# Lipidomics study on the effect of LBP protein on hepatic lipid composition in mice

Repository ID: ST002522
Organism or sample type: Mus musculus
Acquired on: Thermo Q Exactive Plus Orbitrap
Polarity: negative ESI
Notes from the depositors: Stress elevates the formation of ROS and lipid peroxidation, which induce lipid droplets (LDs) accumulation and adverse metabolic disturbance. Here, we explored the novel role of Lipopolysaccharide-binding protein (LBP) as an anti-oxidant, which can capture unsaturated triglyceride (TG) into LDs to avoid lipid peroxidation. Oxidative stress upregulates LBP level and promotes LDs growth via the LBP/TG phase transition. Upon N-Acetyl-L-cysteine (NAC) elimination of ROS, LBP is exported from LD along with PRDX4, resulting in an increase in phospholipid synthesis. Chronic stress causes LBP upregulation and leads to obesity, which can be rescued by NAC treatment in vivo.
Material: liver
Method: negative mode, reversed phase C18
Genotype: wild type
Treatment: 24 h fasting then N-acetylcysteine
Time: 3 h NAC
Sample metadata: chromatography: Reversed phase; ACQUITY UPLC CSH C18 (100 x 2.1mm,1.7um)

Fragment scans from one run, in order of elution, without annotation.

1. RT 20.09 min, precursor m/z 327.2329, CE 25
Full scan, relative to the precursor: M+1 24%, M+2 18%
peak_mz	Rel. Int.
75.0075	52
110.9396	42
283.2430	100

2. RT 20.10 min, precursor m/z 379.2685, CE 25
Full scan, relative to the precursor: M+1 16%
peak_mz	Rel. Int.
114.6242	43
129.8404	44
132.3773	38
190.8799	45
301.2151	100

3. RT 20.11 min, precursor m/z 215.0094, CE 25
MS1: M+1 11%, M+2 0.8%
peak_mz	Rel. Int.
182.8596	2
215.0092	100

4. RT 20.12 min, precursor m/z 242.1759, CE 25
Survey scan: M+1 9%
peak_mz	Rel. Int.
113.9252	6
160.8414	17
162.8387	19
225.1499	14
242.1759	100

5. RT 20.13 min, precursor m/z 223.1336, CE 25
peak_mz	Rel. Int.
146.8980	35
161.0963	9
161.8848	49
162.8925	100
176.8369	22
179.0715	13
179.1073	27
181.1232	12
190.8878	66
223.1332	57

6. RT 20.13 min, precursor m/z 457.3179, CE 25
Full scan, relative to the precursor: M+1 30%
peak_mz	Rel. Int.
83.0493	100
120.9699	44
129.8581	49
152.0581	45
279.2933	50
457.3167	71

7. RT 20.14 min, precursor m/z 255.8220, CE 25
peak_mz	Rel. Int.
219.8450	100
255.8222	7

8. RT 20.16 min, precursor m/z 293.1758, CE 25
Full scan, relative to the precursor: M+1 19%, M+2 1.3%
peak_mz	Rel. Int.
193.1592	15
208.0641	12
220.1465	16
221.1542	67
236.1051	100
249.1864	8
293.1777	63

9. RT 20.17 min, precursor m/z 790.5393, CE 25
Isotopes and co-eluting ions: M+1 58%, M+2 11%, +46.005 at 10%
peak_mz	Rel. Int.
151.1540	16
187.0023	17
227.8943	19
227.9147	30
283.2636	65
301.2112	26
327.2321	100
373.9668	16
480.3053	22
790.5325	68

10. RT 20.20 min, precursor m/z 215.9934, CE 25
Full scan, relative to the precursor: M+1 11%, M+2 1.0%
peak_mz	Rel. Int.
125.8724	1
144.0081	2
157.8624	1
215.9932	100

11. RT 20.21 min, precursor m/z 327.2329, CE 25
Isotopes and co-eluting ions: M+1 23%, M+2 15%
peak_mz	Rel. Int.
75.0078	67
269.2118	45
283.2437	73
301.2326	100

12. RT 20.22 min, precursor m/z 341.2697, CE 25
peak_mz	Rel. Int.
75.0076	100
158.9748	18
222.8402	18
239.0415	40
281.0878	50
283.2651	32
297.2432	67
299.0957	19
301.2132	18
341.2701	25

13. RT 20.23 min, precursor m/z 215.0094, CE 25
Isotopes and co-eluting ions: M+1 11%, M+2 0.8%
peak_mz	Rel. Int.
182.8586	2
215.0093	100

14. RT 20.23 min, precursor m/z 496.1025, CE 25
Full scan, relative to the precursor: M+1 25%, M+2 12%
peak_mz	Rel. Int.
108.0162	13
110.8846	12
122.8524	14
222.8511	18
438.0616	13
458.1296	100
460.1262	72
496.1060	73

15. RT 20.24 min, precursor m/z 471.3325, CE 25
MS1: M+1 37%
peak_mz	Rel. Int.
113.0235	46
197.2407	30
206.8589	32
219.2067	28
255.0995	32
266.0423	32
291.8000	33
301.2254	100

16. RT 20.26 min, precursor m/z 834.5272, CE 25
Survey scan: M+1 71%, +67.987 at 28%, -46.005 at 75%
peak_mz	Rel. Int.
283.2653	100
303.2329	55
459.9212	46
747.5071	71
766.5379	71

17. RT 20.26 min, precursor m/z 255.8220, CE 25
peak_mz	Rel. Int.
219.8449	100
255.8221	7

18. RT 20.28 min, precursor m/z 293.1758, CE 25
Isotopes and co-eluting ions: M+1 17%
peak_mz	Rel. Int.
193.1591	14
208.0639	15
220.1467	16
221.1540	73
236.1049	100
249.1855	8
293.1774	60

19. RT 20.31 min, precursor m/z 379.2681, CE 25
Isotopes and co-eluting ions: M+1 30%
peak_mz	Rel. Int.
94.0811	81
107.8587	78
154.8029	92
197.9519	100
255.0749	92

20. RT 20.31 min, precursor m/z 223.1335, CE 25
peak_mz	Rel. Int.
144.9181	7
146.8975	39
161.8845	46
162.8925	100
175.8697	7
176.8366	13
179.1068	23
181.1226	17
190.8879	65
223.1335	54

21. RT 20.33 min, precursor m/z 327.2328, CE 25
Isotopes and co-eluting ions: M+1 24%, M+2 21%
peak_mz	Rel. Int.
75.0074	79
120.9194	36
144.9099	40
200.8201	36
260.9316	41
283.2416	100

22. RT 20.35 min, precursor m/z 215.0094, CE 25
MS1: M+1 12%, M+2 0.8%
peak_mz	Rel. Int.
182.8586	1
215.0092	100

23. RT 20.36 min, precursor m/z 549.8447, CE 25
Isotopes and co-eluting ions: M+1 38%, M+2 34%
peak_mz	Rel. Int.
119.1317	36
195.9833	47
301.2111	100
463.2141	50

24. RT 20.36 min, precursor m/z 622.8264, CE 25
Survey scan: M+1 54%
peak_mz	Rel. Int.
184.0110	47
231.9319	100
239.0910	53
340.8454	63
392.0398	64
457.2488	52
568.2849	62

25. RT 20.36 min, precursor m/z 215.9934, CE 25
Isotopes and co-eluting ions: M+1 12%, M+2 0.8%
peak_mz	Rel. Int.
125.8724	1
144.0078	2
157.8623	1
215.9931	100

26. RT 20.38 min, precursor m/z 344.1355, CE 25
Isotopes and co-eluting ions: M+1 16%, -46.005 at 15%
peak_mz	Rel. Int.
77.0518	32
128.0715	34
208.0648	100
228.8267	82
253.9243	35

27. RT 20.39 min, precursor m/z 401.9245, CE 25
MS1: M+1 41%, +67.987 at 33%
peak_mz	Rel. Int.
129.9746	100
144.5567	82
231.3089	91
319.4406	100

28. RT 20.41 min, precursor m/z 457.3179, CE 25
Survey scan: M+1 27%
peak_mz	Rel. Int.
83.0492	100
167.9291	49
169.9373	43
193.7853	48
457.3208	45

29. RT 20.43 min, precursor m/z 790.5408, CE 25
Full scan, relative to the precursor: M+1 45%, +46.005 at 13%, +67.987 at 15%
peak_mz	Rel. Int.
201.1608	35
224.7434	39
283.2664	66
301.2129	78
327.2341	100
385.9229	41
414.9682	37
561.4625	42
790.5325	73

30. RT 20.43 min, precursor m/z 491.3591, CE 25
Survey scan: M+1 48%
peak_mz	Rel. Int.
94.5390	67
96.8384	76
100.1260	84
166.3771	75
174.4006	87
301.2124	100
357.5241	79

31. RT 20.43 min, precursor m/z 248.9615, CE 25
peak_mz	Rel. Int.
112.9846	100
154.9727	22

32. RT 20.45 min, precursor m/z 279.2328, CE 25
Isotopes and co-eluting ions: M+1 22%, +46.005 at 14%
peak_mz	Rel. Int.
212.9183	2
279.2326	100

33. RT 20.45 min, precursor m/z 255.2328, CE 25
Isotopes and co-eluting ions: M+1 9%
peak_mz	Rel. Int.
186.9285	4
255.2322	100

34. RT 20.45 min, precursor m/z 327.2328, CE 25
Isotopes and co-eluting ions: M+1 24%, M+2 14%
peak_mz	Rel. Int.
75.0074	46
168.0737	25
283.2422	85
301.2291	77
327.2282	100

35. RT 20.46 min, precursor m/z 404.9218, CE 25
peak_mz	Rel. Int.
119.9505	34
158.9379	35
200.9184	49
202.9280	100
300.8731	37
301.2219	38
321.3123	32
331.2673	81
344.4007	30

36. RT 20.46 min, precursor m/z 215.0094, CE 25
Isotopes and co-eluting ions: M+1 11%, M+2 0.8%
peak_mz	Rel. Int.
214.9606	1
215.0092	100
215.0480	1
215.0580	1
215.1273	1

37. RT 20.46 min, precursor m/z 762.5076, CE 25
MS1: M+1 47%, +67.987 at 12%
peak_mz	Rel. Int.
126.9065	18
255.2320	69
283.2430	51
301.2339	42
327.2329	100
762.5144	70

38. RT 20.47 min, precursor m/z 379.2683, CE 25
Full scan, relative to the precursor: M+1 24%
peak_mz	Rel. Int.
136.0139	29
174.9548	100
242.9413	35
301.2030	50
301.2389	55
357.9706	30
367.9017	28

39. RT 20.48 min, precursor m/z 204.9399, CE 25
peak_mz	Rel. Int.
113.0233	8
131.0341	5
162.8926	100
204.9399	65

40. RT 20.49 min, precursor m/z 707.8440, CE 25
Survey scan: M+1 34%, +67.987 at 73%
peak_mz	Rel. Int.
106.9829	19
112.9846	20
231.9316	85
299.9202	80
301.2227	25
367.9056	100
433.8100	19
435.8977	18
602.0873	19
650.8632	23

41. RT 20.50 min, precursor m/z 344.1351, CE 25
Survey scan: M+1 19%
peak_mz	Rel. Int.
87.9147	41
208.0656	81
301.2005	87
301.2381	100

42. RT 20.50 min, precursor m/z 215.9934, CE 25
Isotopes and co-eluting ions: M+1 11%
peak_mz	Rel. Int.
144.0079	2
215.9930	100

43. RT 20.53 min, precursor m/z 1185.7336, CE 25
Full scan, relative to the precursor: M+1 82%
peak_mz	Rel. Int.
78.9579	22
144.8967	21
152.9949	100
279.2311	66
309.3595	18
415.2269	26
433.2342	62
695.4675	41
904.3656	20
1185.7252	71

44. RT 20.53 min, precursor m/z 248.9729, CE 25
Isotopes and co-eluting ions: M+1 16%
peak_mz	Rel. Int.
112.9846	15
248.9728	100

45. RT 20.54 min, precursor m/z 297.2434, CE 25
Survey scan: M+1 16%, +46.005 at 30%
peak_mz	Rel. Int.
253.2144	4
297.2430	100

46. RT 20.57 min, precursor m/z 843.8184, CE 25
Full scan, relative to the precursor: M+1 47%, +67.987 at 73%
peak_mz	Rel. Int.
75.8968	25
112.9840	38
248.9595	38
299.9197	47
301.2279	47
367.9052	100
435.8969	34
766.8199	27

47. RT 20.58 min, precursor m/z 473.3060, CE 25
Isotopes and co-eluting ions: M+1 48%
peak_mz	Rel. Int.
84.0747	10
110.9517	12
112.1130	10
237.1466	13
473.3032	100

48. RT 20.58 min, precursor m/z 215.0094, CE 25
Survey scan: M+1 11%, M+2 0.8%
peak_mz	Rel. Int.
214.9609	1
214.9704	1
215.0092	100
215.0483	1
215.0584	1
215.1274	1

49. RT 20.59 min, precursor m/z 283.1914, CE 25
peak_mz	Rel. Int.
144.9048	9
166.9708	8
215.0093	19
221.1906	9
239.2018	17
240.8669	10
252.2046	8
265.1801	18
283.1946	100

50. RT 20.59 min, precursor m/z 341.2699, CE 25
peak_mz	Rel. Int.
75.0078	100
104.8537	18
197.2356	21
239.0397	21
281.0885	26
283.2631	45
297.2422	78
300.2633	20
301.2285	82
313.2357	24

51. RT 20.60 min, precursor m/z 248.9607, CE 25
peak_mz	Rel. Int.
112.9846	100

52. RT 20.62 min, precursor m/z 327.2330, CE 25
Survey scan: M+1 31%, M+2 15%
peak_mz	Rel. Int.
75.0075	99
95.0718	58
146.9375	100
190.9280	58
231.2085	49
283.2436	72

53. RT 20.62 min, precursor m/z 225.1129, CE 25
peak_mz	Rel. Int.
89.0701	13
163.1115	22
163.8865	23
164.8944	44
181.0853	15
181.1221	30
181.1592	24
192.8897	30
207.1013	19
225.1134	100

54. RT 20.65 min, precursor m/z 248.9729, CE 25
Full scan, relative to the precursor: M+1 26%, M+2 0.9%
peak_mz	Rel. Int.
112.9846	29
248.9728	100

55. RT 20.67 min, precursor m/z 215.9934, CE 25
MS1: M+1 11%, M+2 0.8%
peak_mz	Rel. Int.
144.0079	2
157.8627	1
215.9932	100

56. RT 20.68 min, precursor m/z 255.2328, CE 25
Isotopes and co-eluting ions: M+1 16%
peak_mz	Rel. Int.
186.9290	16
255.2325	100

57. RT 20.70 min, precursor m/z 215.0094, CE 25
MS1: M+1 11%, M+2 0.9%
peak_mz	Rel. Int.
214.9596	1
215.0092	100
215.0479	1
215.0573	1
215.1276	1

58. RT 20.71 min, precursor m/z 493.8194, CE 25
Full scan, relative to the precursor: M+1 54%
peak_mz	Rel. Int.
78.6802	32
98.2814	32
126.2379	33
277.5034	29
301.2170	100
337.4423	26
401.8053	35
454.1282	27

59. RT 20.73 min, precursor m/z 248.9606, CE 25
peak_mz	Rel. Int.
112.9846	100

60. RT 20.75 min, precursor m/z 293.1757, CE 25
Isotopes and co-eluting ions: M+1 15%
peak_mz	Rel. Int.
193.1595	13
220.1467	18
221.1539	64
236.1049	100
249.1855	12
293.1776	55

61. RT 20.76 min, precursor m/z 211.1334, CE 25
peak_mz	Rel. Int.
123.0806	13
154.8076	10
167.0710	16
167.1069	39
167.1432	28
211.1337	100

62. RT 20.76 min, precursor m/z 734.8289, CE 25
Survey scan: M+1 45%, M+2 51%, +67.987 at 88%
peak_mz	Rel. Int.
112.9846	60
219.8181	34
245.7513	36
301.2217	100

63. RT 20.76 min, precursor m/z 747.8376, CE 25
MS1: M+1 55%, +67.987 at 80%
peak_mz	Rel. Int.
75.9703	7
112.9846	16
255.2324	7
281.2487	11
283.2617	13
301.2021	7
301.2361	15
339.9118	15
687.5456	100
688.5455	14

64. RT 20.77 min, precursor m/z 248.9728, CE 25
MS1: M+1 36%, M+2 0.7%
peak_mz	Rel. Int.
112.9845	28
248.9728	100

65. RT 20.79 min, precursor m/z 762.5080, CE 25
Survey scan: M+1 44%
peak_mz	Rel. Int.
112.9847	52
255.2326	88
283.2448	39
301.2101	66
301.2496	40
327.2342	100
396.4258	24
452.2764	31
527.9449	29
762.5142	61

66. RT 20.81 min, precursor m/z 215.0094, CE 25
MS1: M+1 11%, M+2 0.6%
peak_mz	Rel. Int.
214.9600	1
215.0092	100
215.0479	1
215.0576	1
215.0726	1
215.1281	1

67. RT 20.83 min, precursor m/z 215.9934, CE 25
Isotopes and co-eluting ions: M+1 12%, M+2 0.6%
peak_mz	Rel. Int.
144.0081	2
157.8618	1
215.9931	100

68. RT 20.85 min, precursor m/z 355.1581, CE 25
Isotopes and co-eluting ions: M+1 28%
peak_mz	Rel. Int.
116.9273	24
301.2221	27
355.1563	100

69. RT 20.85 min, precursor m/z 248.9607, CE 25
peak_mz	Rel. Int.
112.9846	100

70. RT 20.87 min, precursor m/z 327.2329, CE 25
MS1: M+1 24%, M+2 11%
peak_mz	Rel. Int.
75.0076	85
146.9374	100
149.8951	55
190.9276	85
283.2409	90
301.2118	95
301.2462	76

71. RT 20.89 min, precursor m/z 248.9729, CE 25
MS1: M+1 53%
peak_mz	Rel. Int.
112.9846	15
248.9728	100

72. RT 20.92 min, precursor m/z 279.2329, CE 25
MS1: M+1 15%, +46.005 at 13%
peak_mz	Rel. Int.
279.1241	5
279.1621	7
279.2021	2
279.2328	100

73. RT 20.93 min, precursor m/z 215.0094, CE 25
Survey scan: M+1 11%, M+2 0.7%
peak_mz	Rel. Int.
214.9594	1
215.0090	100
215.0479	1
215.0566	1
215.1271	1

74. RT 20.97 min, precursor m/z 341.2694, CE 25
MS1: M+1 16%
peak_mz	Rel. Int.
75.0074	100
209.0895	16
283.2641	29
297.2437	52
300.8708	16
341.2692	30

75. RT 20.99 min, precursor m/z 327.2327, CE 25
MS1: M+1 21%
peak_mz	Rel. Int.
75.0080	47
120.0924	28
144.9194	24
146.9374	51
190.9285	48
226.8452	100
283.2402	35
284.0347	30
301.2129	64

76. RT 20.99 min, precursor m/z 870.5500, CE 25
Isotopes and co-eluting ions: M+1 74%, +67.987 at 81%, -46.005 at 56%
peak_mz	Rel. Int.
110.9810	26
112.9847	100
137.9351	31
144.8998	31
194.8163	28
291.0427	25
301.2349	32
315.1641	25
345.2454	26

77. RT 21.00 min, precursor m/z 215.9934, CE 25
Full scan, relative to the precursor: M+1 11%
peak_mz	Rel. Int.
144.0083	2
215.9930	100

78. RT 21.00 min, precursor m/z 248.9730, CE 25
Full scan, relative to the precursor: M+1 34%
peak_mz	Rel. Int.
112.9846	12
248.9728	100

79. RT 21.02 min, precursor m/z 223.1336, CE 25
peak_mz	Rel. Int.
78.0753	15
134.0524	13
146.8974	18
161.8850	33
162.8930	47
179.1065	39
181.1230	15
190.8868	40
223.1327	100

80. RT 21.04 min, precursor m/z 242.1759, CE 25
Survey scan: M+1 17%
peak_mz	Rel. Int.
98.0662	9
113.0215	8
174.9550	30
197.2352	9
242.1759	100

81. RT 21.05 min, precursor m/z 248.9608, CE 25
peak_mz	Rel. Int.
112.9846	100
154.9731	5

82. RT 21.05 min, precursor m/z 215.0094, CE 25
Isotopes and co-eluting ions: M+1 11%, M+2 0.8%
peak_mz	Rel. Int.
214.9608	1
214.9705	1
215.0092	100
215.0587	1
215.1267	1

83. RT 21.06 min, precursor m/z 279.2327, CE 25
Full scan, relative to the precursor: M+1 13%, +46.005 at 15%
peak_mz	Rel. Int.
119.9285	2
279.2327	100

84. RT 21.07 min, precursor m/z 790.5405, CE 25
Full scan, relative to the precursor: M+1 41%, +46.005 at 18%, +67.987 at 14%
peak_mz	Rel. Int.
80.9209	15
140.9129	13
255.2328	22
282.3109	16
283.2376	20
283.2675	36
327.2325	100
526.2180	13
790.5319	50

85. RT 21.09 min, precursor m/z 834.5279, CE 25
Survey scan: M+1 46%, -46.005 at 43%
peak_mz	Rel. Int.
283.2624	100
301.2099	45
303.2340	80
311.2226	53
419.2581	64
437.2645	50
747.4974	63
767.8398	43
774.5256	56
834.5223	57

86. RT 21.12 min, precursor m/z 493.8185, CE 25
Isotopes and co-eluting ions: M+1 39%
peak_mz	Rel. Int.
78.3851	70
180.7352	74
317.1916	77
343.8000	89
401.8067	100

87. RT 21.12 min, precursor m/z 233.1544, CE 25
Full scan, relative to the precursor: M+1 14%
peak_mz	Rel. Int.
97.0648	5
100.9248	3
110.9514	3
115.9199	3
116.9197	4
144.9524	2
159.0655	8
187.9342	3
188.9420	9
233.1541	100

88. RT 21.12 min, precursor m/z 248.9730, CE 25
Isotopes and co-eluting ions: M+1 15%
peak_mz	Rel. Int.
112.9845	9
248.9729	100

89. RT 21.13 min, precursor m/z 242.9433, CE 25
peak_mz	Rel. Int.
146.9604	25
174.9552	100
192.9611	5
225.1480	10

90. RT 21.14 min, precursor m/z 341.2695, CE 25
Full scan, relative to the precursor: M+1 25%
peak_mz	Rel. Int.
75.0075	100
80.0998	18
98.9376	19
106.9406	21
226.8429	65
243.9191	21
283.2642	44
297.2431	58
301.2202	41
341.2690	33

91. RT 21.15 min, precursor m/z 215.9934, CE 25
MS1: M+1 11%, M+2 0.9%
peak_mz	Rel. Int.
144.0081	2
215.9933	100

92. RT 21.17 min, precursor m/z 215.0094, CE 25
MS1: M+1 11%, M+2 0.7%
peak_mz	Rel. Int.
214.9597	1
215.0092	100
215.0481	1
215.1278	1

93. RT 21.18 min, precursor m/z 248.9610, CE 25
peak_mz	Rel. Int.
112.9846	100
154.9732	7
228.1603	6

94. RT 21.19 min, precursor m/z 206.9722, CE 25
peak_mz	Rel. Int.
118.9920	16
121.0282	7
162.9821	100
163.0023	8
163.0752	10
163.1113	8
164.8939	9
206.9724	49

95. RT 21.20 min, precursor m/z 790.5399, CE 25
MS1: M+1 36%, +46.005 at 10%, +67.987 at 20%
peak_mz	Rel. Int.
129.1275	20
197.2396	24
255.2329	36
283.2671	46
295.8155	19
327.2326	100
392.3567	21
480.3123	22
735.1410	23
790.5338	84

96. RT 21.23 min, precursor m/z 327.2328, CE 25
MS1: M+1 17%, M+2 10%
peak_mz	Rel. Int.
75.0076	67
146.9371	52
273.0958	45
283.2426	100

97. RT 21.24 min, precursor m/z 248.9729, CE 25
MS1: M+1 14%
peak_mz	Rel. Int.
112.9845	8
154.9728	1
248.9729	100

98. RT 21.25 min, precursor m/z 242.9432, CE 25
peak_mz	Rel. Int.
146.9602	29
168.0662	4
174.9552	100
225.1490	7

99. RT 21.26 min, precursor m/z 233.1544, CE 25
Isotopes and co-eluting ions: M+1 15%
peak_mz	Rel. Int.
97.0652	4
100.9248	4
110.9481	3
110.9562	3
116.9195	6
159.0651	11
164.9259	3
176.9417	4
188.9415	8
233.1541	100

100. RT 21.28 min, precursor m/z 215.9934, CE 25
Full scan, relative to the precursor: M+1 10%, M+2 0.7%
peak_mz	Rel. Int.
144.0083	2
215.9931	100

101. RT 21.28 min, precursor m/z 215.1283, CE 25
peak_mz	Rel. Int.
214.9599	1
215.0092	100
215.0482	1
215.0579	1
215.1278	1

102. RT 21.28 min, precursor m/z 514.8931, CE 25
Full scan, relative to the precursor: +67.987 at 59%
peak_mz	Rel. Int.
117.1108	11
174.9554	100
241.8716	9
242.9430	64
301.2071	12
322.1389	12
355.3370	12

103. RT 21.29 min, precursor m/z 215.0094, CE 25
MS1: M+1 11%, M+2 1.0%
peak_mz	Rel. Int.
214.9597	1
215.0092	100
215.0480	1
215.1275	1

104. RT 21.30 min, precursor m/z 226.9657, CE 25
peak_mz	Rel. Int.
114.9880	5
115.9197	13
130.9827	36
158.9776	100
165.1283	12
169.9796	5
183.1021	7
183.1391	24
209.1171	6

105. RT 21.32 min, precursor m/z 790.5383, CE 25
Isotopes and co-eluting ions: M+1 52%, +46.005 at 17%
peak_mz	Rel. Int.
144.8995	26
221.8567	22
255.2309	34
283.2662	40
301.2286	39
327.2325	100
480.3154	24
790.5317	56

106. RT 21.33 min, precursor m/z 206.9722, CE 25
peak_mz	Rel. Int.
118.9918	14
121.0281	4
162.9821	100
163.0385	5
163.0752	5
163.1115	8
164.8953	5
206.9727	57

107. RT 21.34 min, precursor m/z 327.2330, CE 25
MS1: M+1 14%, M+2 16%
peak_mz	Rel. Int.
75.0076	100
106.0109	52
283.2416	64

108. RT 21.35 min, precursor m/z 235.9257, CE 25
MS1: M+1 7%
peak_mz	Rel. Int.
103.9193	100

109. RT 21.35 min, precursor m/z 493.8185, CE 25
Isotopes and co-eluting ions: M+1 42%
peak_mz	Rel. Int.
85.0123	78
95.9990	76
110.9457	94
207.9995	77
250.7761	71
274.7685	78
401.8085	100

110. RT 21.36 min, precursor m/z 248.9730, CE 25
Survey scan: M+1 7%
peak_mz	Rel. Int.
112.9845	6
154.9725	1
248.9727	100

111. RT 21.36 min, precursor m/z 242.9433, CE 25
peak_mz	Rel. Int.
110.0241	4
146.9604	30
174.9553	100
225.1497	6

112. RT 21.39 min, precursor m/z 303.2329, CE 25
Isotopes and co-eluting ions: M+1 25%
peak_mz	Rel. Int.
259.2423	15
303.2323	100

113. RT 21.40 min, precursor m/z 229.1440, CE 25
peak_mz	Rel. Int.
99.9235	10
110.9467	13
132.9795	13
160.9743	20
181.8968	21
182.9537	25
211.1326	13
229.1430	100

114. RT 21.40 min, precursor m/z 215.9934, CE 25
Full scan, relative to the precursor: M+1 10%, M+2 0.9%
peak_mz	Rel. Int.
144.0081	2
215.9927	100

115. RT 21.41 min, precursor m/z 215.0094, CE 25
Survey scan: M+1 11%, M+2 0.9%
peak_mz	Rel. Int.
214.9597	1
215.0092	100
215.0479	1
215.1275	1

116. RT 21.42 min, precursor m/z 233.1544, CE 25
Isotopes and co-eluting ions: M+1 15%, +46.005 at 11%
peak_mz	Rel. Int.
97.0646	3
100.9248	4
115.9197	4
116.9198	5
159.0658	11
164.9253	3
176.9422	5
188.9416	7
189.0903	3
233.1541	100

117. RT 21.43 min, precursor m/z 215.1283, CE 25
peak_mz	Rel. Int.
214.9602	1
215.0092	100
215.0479	1
215.0576	1
215.1276	1

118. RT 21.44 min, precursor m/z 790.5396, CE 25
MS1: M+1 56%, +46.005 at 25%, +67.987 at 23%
peak_mz	Rel. Int.
144.9120	22
180.2062	23
281.2528	24
283.2659	44
301.2216	30
327.2328	100
429.2000	22
432.2573	21
614.0917	22
790.5334	66
